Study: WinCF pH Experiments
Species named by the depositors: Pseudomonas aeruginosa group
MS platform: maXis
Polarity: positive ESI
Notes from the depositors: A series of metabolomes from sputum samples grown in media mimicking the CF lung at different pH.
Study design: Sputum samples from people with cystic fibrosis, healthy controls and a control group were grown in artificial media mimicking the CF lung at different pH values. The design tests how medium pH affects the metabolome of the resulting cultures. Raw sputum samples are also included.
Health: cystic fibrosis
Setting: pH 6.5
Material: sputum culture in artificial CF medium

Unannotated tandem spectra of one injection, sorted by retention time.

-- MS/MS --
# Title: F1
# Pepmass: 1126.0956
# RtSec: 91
# Peak m/z|Abundance
144.0810|134
146.0607|148
188.0687|480
189.0755|249
204.0619|141
205.0956|1000
206.0975|159
227.0881|136
349.2421|118
410.1794|118
605.0876|125
716.0613|136
922.0337|272
927.1357|125

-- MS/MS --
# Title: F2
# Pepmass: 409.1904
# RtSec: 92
# Peak m/z|Abundance
95.9351|109
106.9463|105
117.0970|124
130.0796|100
136.0594|102
144.0817|153
146.0582|147
176.0210|124
188.0691|1000
189.0776|238
205.0981|265
214.9803|95
261.0585|116
267.1736|98

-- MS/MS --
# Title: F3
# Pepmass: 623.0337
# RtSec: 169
# Peak m/z|Abundance
129.0978|235
136.0628|320
171.1113|408
252.9999|219
261.1233|216
329.0928|219
402.0847|254
427.1743|213
475.9895|279
477.9877|514
540.0016|486
558.0262|495
621.3771|216
623.0284|1000

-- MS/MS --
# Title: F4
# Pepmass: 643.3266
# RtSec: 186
# Peak m/z|Abundance
156.0839|124
209.0915|128
228.1485|124
229.1548|1000
230.1572|301
245.0768|144
286.1334|315
294.1735|160
302.1243|137
377.2029|142
387.1863|188
414.1877|148
415.1814|275
416.1801|224

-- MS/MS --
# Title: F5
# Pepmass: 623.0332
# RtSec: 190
# Peak m/z|Abundance
189.1234|147
225.9951|162
333.9422|169
351.9694|151
433.1502|151
477.9906|165
540.0098|516
540.9999|149
558.0185|176
563.2354|145
568.0907|160
620.9307|145
621.4310|202
623.0323|1000

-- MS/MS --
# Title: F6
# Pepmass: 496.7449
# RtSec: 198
# Peak m/z|Abundance
117.0735|107
120.0799|133
129.1000|114
137.0794|107
159.0934|109
201.1242|1000
201.1584|119
229.1102|182
281.0178|119
299.9191|114
373.4410|124
374.6827|116
395.2303|110
401.1921|112

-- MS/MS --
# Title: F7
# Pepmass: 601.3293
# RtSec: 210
# Peak m/z|Abundance
82.0740|121
141.1015|145
167.0841|117
203.1021|1000
204.1087|121
225.1175|168
272.1746|554
282.1874|264
300.1722|765
301.1724|424
302.1769|243
359.1149|122
399.2415|149
441.7061|132

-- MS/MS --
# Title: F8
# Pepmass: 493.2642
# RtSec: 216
# Peak m/z|Abundance
120.0797|488
142.0836|171
166.0867|124
181.0961|90
187.1077|186
188.1069|123
201.1229|1000
229.1176|226
251.1186|87
265.1541|108
270.1735|82
331.6575|83
341.6505|106
423.1432|83

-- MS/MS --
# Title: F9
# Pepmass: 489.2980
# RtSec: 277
# Peak m/z|Abundance
111.0511|366
138.0655|495
167.1122|309
201.0746|320
208.0970|320
264.1349|335
291.9074|309
303.1808|325
354.1969|315
387.2085|325
389.2854|315
431.2827|315
486.2873|531
489.3022|1000

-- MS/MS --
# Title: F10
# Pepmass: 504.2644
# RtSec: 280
# Peak m/z|Abundance
111.0910|112
135.1105|129
164.1014|118
248.1100|120
289.1495|116
313.0267|114
338.1398|109
340.1861|133
422.2281|105
429.2453|101
479.2731|137
486.2615|133
488.3213|142
504.2610|1000

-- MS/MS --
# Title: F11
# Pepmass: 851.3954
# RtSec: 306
# Peak m/z|Abundance
195.1326|167
235.1587|170
239.1565|145
307.0631|156
401.2362|174
415.1974|127
417.1626|122
437.1937|1000
438.1967|339
451.2279|127
535.1028|138
604.9035|127
746.8011|147
808.9758|161

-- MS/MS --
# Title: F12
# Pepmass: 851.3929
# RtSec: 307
# Peak m/z|Abundance
164.1093|133
186.1394|109
199.0057|137
209.0935|125
299.0695|107
415.2160|145
437.1951|1000
438.1942|231
438.2623|109
439.2574|109
453.1806|141
526.1784|129
598.3116|115
633.9513|111

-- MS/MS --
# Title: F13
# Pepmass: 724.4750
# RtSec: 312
# Peak m/z|Abundance
126.1404|112
177.1121|106
226.1356|137
263.1442|112
267.9544|114
307.1395|110
311.2815|128
409.1559|141
435.1715|133
437.0894|118
437.1912|1000
438.1908|253
666.5074|108
681.1898|110

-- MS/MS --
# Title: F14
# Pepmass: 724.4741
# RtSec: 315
# Peak m/z|Abundance
104.0696|108
161.1282|148
295.9664|112
296.1511|108
309.2122|143
331.1619|108
406.8655|112
437.1922|1000
438.1980|198
440.1490|133
442.1447|118
461.0723|108
505.0373|112
651.8679|116

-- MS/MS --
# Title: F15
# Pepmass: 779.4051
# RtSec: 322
# Peak m/z|Abundance
97.1032|63
173.2057|63
184.0706|70
258.1160|60
288.2483|68
288.3033|62
296.2131|55
303.2289|1000
304.2354|273
321.2381|116
322.9698|56
344.2611|60
401.1981|73
443.2118|67

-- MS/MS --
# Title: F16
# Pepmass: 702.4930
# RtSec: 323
# Peak m/z|Abundance
184.0717|523
288.2898|1000
289.2921|188
389.1290|42
437.1945|76

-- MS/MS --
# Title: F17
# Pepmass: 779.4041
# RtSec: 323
# Peak m/z|Abundance
181.1507|150
265.1344|152
281.1613|150
301.0563|183
303.2292|1000
304.2332|485
305.2328|136
321.2421|211
336.9423|178
366.8786|157
437.2069|157
474.2304|143
518.1660|155
531.3206|157

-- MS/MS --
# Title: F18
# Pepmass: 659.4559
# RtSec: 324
# Peak m/z|Abundance
146.0899|116
164.9149|102
167.2023|109
226.2464|111
244.2634|1000
244.3083|114
245.2275|95
245.2678|182
263.2385|99
281.1721|106
289.2107|99
303.2307|250
396.1360|109
437.1822|141

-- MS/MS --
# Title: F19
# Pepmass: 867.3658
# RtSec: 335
# Peak m/z|Abundance
116.0755|44
184.0758|61
437.1906|96
453.1672|1000
454.1688|418
455.1692|136
456.1639|57

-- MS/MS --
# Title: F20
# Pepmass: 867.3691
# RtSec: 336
# Peak m/z|Abundance
453.1669|1000
454.1740|219
455.1680|112

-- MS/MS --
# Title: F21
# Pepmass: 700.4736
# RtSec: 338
# Peak m/z|Abundance
68.9286|62
79.0783|74
125.0001|67
158.8405|59
184.0736|1000
184.1042|70
185.0806|92
235.0765|60
268.2611|165
286.2765|239
299.1763|68
415.2082|63
437.1886|158
438.1972|74

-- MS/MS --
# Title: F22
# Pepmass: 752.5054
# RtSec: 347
# Peak m/z|Abundance
124.0174|100
184.0752|192
335.2178|139
337.2271|166
338.3100|120
344.1613|97
373.1378|94
411.2803|97
437.1922|1000
438.2008|646
439.1983|125
515.1434|148
534.2157|93
577.0188|93

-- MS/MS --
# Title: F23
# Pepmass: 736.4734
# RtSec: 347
# Peak m/z|Abundance
104.1225|112
129.1023|104
139.0742|96
184.0721|287
186.0798|96
269.1109|105
300.2912|96
301.2875|96
319.3007|188
321.2252|95
324.1532|95
437.1909|1000
438.2013|297
453.1638|121

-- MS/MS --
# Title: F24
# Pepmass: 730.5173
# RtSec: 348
# Peak m/z|Abundance
129.0728|147
158.9680|124
184.0712|418
300.3460|143
313.2710|122
314.3051|161
316.3209|1000
316.3874|126
317.3254|222
318.2964|499
320.3135|128
415.2187|371
437.1942|544
514.1147|132

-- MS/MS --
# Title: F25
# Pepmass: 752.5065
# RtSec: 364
# Peak m/z|Abundance
184.0814|244
204.0825|200
313.2759|142
338.3023|282
339.2994|115
414.8033|95
423.1440|89
437.1923|1000
438.1991|256
439.2036|103
454.2950|256
498.2518|89
505.6012|93
594.1187|86

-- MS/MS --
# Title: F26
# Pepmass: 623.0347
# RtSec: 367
# Peak m/z|Abundance
133.0690|284
262.9991|293
281.9146|280
282.2953|333
283.0170|289
314.2872|280
320.1713|307
406.7133|293
416.9738|271
441.2331|382
442.2443|316
540.0177|529
621.2816|276
623.0349|1000

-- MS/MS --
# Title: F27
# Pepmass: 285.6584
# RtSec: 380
# Peak m/z|Abundance
104.1063|771
112.9895|967
135.1177|697
136.9027|631
154.9451|565
158.0373|565
160.0855|533
169.0503|533
178.0474|598
180.0849|524
180.9565|524
198.9630|1000
216.9767|524
268.2964|656

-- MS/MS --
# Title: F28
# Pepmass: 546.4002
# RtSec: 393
# Peak m/z|Abundance
121.0659|152
133.0864|225
161.9927|143
164.9203|154
184.0734|1000
185.0754|211
207.9953|252
209.1167|215
247.2031|193
291.2351|303
321.2444|150
341.3014|182
461.2670|307
485.2766|193

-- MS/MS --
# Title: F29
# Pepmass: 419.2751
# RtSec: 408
# Peak m/z|Abundance
66.0772|85
124.9956|85
127.0337|84
162.0861|81
176.0348|99
193.1137|83
202.0882|91
203.1804|91
204.1591|83
213.1283|98
265.0277|92
294.1367|87
362.0708|85
419.2772|1000

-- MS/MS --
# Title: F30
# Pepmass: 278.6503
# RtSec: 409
# Peak m/z|Abundance
105.0679|115
112.0550|74
135.1363|81
140.1407|75
149.0227|1000
149.0820|81
150.0267|180
162.1191|78
165.0964|75
167.0393|81
210.9603|73
217.1988|90
225.1060|75
228.9720|100
